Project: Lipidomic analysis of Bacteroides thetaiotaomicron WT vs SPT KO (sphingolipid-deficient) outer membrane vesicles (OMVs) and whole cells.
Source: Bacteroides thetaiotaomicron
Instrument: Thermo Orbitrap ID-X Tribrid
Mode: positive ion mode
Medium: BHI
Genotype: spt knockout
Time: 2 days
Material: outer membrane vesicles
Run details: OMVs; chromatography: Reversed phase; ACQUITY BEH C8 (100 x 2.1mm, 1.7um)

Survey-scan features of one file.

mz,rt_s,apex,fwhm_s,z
585.288,37,2.3e5,2,-
414.200,37,2.2e5,2,-
558.288,37,2.2e5,2,-
262.165,37,2.2e5,2,-
565.260,37,2.2e5,2,-
343.198,37,2.1e5,2,-
465.195,37,2.0e5,2,-
596.340,37,2.0e5,1,-
379.195,37,2.0e5,2,-
385.256,37,2.0e5,2,-
310.128,37,2.0e5,2,-
462.196,37,1.9e5,2,-
241.116,37,1.9e5,2,-
427.230,37,1.9e5,2,2
446.260,37,1.8e5,2,-
578.291,37,1.8e5,2,-
667.377,37,1.8e5,2,-
467.261,37,1.8e5,1,-
576.302,37,1.7e5,2,-
474.255,37,1.7e5,2,-
689.359,37,1.7e5,1,-
365.180,37,1.7e5,2,-
626.315,37,1.7e5,2,-
518.259,37,1.7e5,2,-
760.361,37,1.6e5,2,-
456.256,37,1.6e5,2,-
518.281,37,1.6e5,1,-
856.457,37,1.6e5,2,-
592.272,37,1.5e5,1,-
541.298,37,1.5e5,3,-
591.275,37,1.5e5,2,-
604.307,37,1.5e5,2,-
245.096,37,1.5e5,2,-
302.171,37,1.5e5,2,-
533.234,37,1.4e5,2,-
490.228,37,1.4e5,3,-
441.235,37,1.4e5,2,-
600.298,37,1.4e5,2,-
242.100,37,1.4e5,2,-
236.128,37,1.4e5,2,-
268.127,37,1.4e5,2,-
285.135,37,1.3e5,2,-
458.207,37,1.3e5,2,-
354.200,37,1.3e5,2,-
330.166,37,1.3e5,2,-
470.717,37,1.3e5,2,2
377.142,37,1.3e5,3,-
667.341,37,1.3e5,2,-
430.230,37,1.3e5,2,-
352.148,37,1.3e5,2,-
568.309,37,1.3e5,2,-
614.315,37,1.2e5,2,-
556.309,37,1.2e5,2,-
316.187,37,1.2e5,3,-
492.243,37,1.2e5,2,-
392.218,37,1.2e5,2,-
468.245,37,1.1e5,2,-
359.229,37,1.1e5,2,-
864.906,37,1.1e5,2,-
363.201,37,1.1e5,2,-
357.250,37,1.1e5,2,-
333.116,37,1.1e5,2,-
486.256,37,1.1e5,3,-
615.280,37,1.1e5,2,-
470.261,37,1.1e5,3,-
651.346,37,1.0e5,2,-
539.282,37,1.0e5,4,-
444.187,37,1.0e5,3,-
547.285,37,1.0e5,2,-
573.288,37,1.0e5,2,-
328.139,37,1.0e5,2,-
644.339,37,9.9e4,2,-
569.293,37,9.8e4,2,-
669.321,37,9.4e4,3,-
392.182,37,9.4e4,1,-
314.171,37,9.3e4,2,-
636.297,37,9.2e4,2,-
242.150,37,9.0e4,3,-
642.309,37,8.2e4,4,-
389.203,37,7.3e4,3,-
652.411,38,3.3e5,1,-
227.079,38,3.2e5,2,-
283.105,38,2.8e5,2,-
636.344,38,2.0e5,2,-
597.361,38,1.9e5,1,-
619.343,38,1.6e5,2,-
250.116,38,1.3e5,2,-
264.132,38,1.2e5,1,-
529.298,38,1.1e5,2,-
532.297,38,9.5e4,2,-
320.243,38,8.0e4,2,-
641.324,38,7.8e4,2,-
330.202,38,6.3e4,2,-
358.197,38,6.1e4,4,-
415.230,38,5.9e4,2,-
674.386,38,1.5e5,2,1
696.438,39,9.8e4,2,1
292.248,39,6.8e4,6,1
434.222,39,1.1e5,4,2
499.753,40,6.2e4,2,2
254.161,40,5.5e4,7,-
224.128,46,1.5e5,137,-
222.113,49,5.1e4,44,-
227.139,88,2.4e5,36,-
249.121,91,7.2e4,23,-
246.206,99,1.0e5,10,-
262.097,122,6.6e4,10,1
283.105,123,1.9e5,11,-
261.123,124,1.3e5,27,1
372.187,133,7.2e4,29,-
698.408,137,7.4e4,7,1
264.217,138,7.4e4,32,-
416.213,140,1.1e5,24,1
233.126,143,9.9e4,16,1
460.239,143,1.4e5,17,1
228.196,144,1.2e5,22,1
260.222,145,2.4e5,41,-
360.192,145,1.0e5,5,1
372.132,145,5.5e4,5,1
279.236,145,5.5e4,22,-
566.312,145,1.4e5,7,2
388.254,145,6.1e4,17,1
504.265,147,2.0e5,13,1
493.229,147,8.2e4,3,1
490.286,149,6.2e4,12,-
432.280,149,1.5e5,15,1
766.446,151,5.0e4,3,1
548.291,151,1.6e5,11,1
477.310,151,5.4e4,10,-
592.318,153,8.1e4,7,-
479.256,153,1.0e5,4,2
476.307,154,2.5e5,10,-
434.222,154,1.1e5,6,2
489.315,154,6.5e4,3,2
610.356,154,5.3e4,3,1
534.312,155,9.0e4,8,1
652.403,155,6.5e4,2,1
520.333,156,3.2e5,7,-
306.121,156,1.2e5,4,1
499.753,156,7.5e4,2,2
511.328,157,6.2e4,3,2
284.139,157,5.8e4,4,1
861.926,157,1.4e5,3,2
578.338,157,5.7e4,6,-
853.413,158,5.5e4,3,2
446.274,158,5.2e4,3,2
344.254,158,9.0e4,3,1
521.336,158,7.6e4,7,1
292.248,159,1.7e5,18,-
565.362,160,7.6e4,4,1
533.341,160,4.7e4,3,2
566.312,161,1.5e5,6,2
226.141,161,5.5e4,17,-
564.359,161,2.6e5,4,-
311.139,163,7.3e4,3,-
833.416,163,5.7e4,2,2
333.121,163,1.4e5,3,1
288.253,164,1.2e5,9,-
256.227,164,1.4e5,8,1
608.385,165,1.7e5,3,1
307.267,165,7.2e4,9,-
489.274,167,5.6e4,3,2
545.798,167,5.5e4,2,2
652.412,167,1.2e5,3,1
656.357,167,8.3e4,3,2
696.438,170,6.4e4,2,1
884.455,171,1.2e5,2,1
286.238,171,1.1e5,17,1
321.131,172,1.5e5,8,-
439.292,172,8.9e4,7,-
402.250,173,5.2e4,7,-
740.464,173,4.8e4,2,1
577.303,174,1.0e5,3,2
588.294,174,5.0e4,4,2
256.227,175,1.7e5,4,1
318.264,176,1.8e5,10,1
819.461,176,2.2e5,3,1
300.253,176,5.3e4,5,-
356.218,177,1.4e5,4,1
224.128,177,1.4e5,5,-
267.114,178,7.2e4,4,1
445.288,179,5.6e4,2,-
301.098,180,8.5e4,3,1
467.301,180,6.7e4,2,2
265.097,180,2.8e5,4,1
243.120,180,2.0e5,3,1
575.316,180,6.2e4,4,1
322.153,181,1.9e5,3,1
300.171,181,5.3e4,3,-
489.315,181,8.7e4,2,2
398.239,181,5.9e4,7,-
300.253,181,5.7e4,3,1
610.821,182,5.2e4,2,2
318.264,182,1.5e5,3,1
641.330,182,7.8e4,4,1
804.911,183,5.6e4,2,2
511.328,183,8.0e4,2,2
323.206,183,2.1e5,8,-
270.243,183,2.1e5,5,1
821.441,183,1.7e5,3,1
